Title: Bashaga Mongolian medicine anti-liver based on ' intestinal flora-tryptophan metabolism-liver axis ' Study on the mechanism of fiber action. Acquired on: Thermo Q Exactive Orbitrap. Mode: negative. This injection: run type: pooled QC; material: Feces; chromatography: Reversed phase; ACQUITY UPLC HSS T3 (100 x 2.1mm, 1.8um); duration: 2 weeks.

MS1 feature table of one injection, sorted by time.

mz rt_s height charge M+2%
637.431 431 3.4e4 - -
246.864 431 3.2e4 - -
326.903 431 2.8e4 - -
499.781 431 2.3e4 - -
433.332 433 3.6e5 1 -
341.270 433 6.2e4 - -
541.373 433 4.6e4 - -
280.869 433 4.6e4 - -
207.918 435 4.8e5 - -
163.928 435 3.0e5 - -
153.899 435 2.0e5 - -
178.915 435 1.8e5 - -
291.160 435 1.7e5 - -
188.932 435 1.6e5 - -
277.144 435 1.6e5 - -
207.930 435 1.3e5 - -
139.872 435 7.5e4 - -
134.046 435 2.8e4 - -
158.846 435 2.6e4 - -
150.920 435 2.6e4 - -
180.918 437 4.7e5 - -
620.190 437 4.1e5 - -
550.208 437 4.1e5 - -
569.193 437 3.8e5 1 -
593.206 437 3.6e5 - -
595.185 437 3.3e5 - -
135.894 437 3.1e5 - -
598.207 437 3.1e5 - -
588.253 437 2.2e5 - -
510.237 437 2.1e5 - -
699.380 437 2.1e5 - -
113.070 437 2.0e5 - -
104.927 437 1.7e5 - -
502.293 437 1.7e5 - -
582.236 437 1.7e5 - -
597.199 437 1.5e5 - -
212.884 437 1.4e5 - -
592.195 437 1.2e5 - -
362.875 437 1.2e5 - -
715.124 437 1.1e5 - -
536.239 437 1.1e5 - -
515.273 437 1.1e5 - -
196.926 437 1.0e5 - -
137.891 437 1.0e5 - -
145.861 437 9.2e4 - -
491.337 437 9.1e4 - -
123.901 437 9.1e4 - -
477.358 437 9.0e4 - -
222.913 437 8.4e4 - -
637.181 437 8.3e4 - -
191.854 437 7.7e4 - -
605.243 437 7.2e4 - -
155.896 437 6.1e4 - -
535.364 437 3.0e4 - -
564.332 440 2.1e5 1 -
573.379 440 1.7e5 - -
411.147 440 1.5e5 - -
742.385 440 1.0e5 - -
242.899 440 9.1e4 - -
659.509 440 8.9e4 - -
143.938 440 8.0e4 - -
146.024 440 6.8e4 - -
166.891 440 6.7e4 - -
356.047 440 6.5e4 - -
241.181 440 5.5e4 - -
185.865 440 5.2e4 - -
716.370 440 4.0e4 - -
499.273 440 3.3e4 - -
448.316 440 3.0e4 - -
328.052 440 3.0e4 - -
323.223 442 4.5e5 1 -
249.849 442 7.0e4 - -
475.306 442 6.2e4 - -
251.201 442 5.4e4 - -
495.278 442 4.1e4 - -
279.233 444 4.8e5 1 -
598.300 444 7.4e4 - -
396.092 444 3.8e4 - -
232.931 444 2.7e4 - -
116.024 444 2.7e4 - -
608.318 446 4.3e5 1 -
530.302 446 3.6e5 - -
640.255 446 3.4e5 - -
686.261 446 3.3e5 - -
612.260 446 2.7e5 1 -
371.152 446 1.5e5 - -
297.827 446 1.3e5 - -
663.411 446 1.3e5 - -
657.245 446 1.1e5 - -
623.344 446 7.7e4 - -
441.192 446 3.6e4 - -
125.898 446 3.5e4 - -
279.861 446 3.3e4 - -
443.317 446 3.3e4 - -
188.912 446 2.9e4 - -
535.311 446 2.8e4 - -
315.254 448 1.6e5 - -
507.310 448 1.3e5 - -
469.296 448 1.2e5 - -
120.898 448 6.0e4 - -
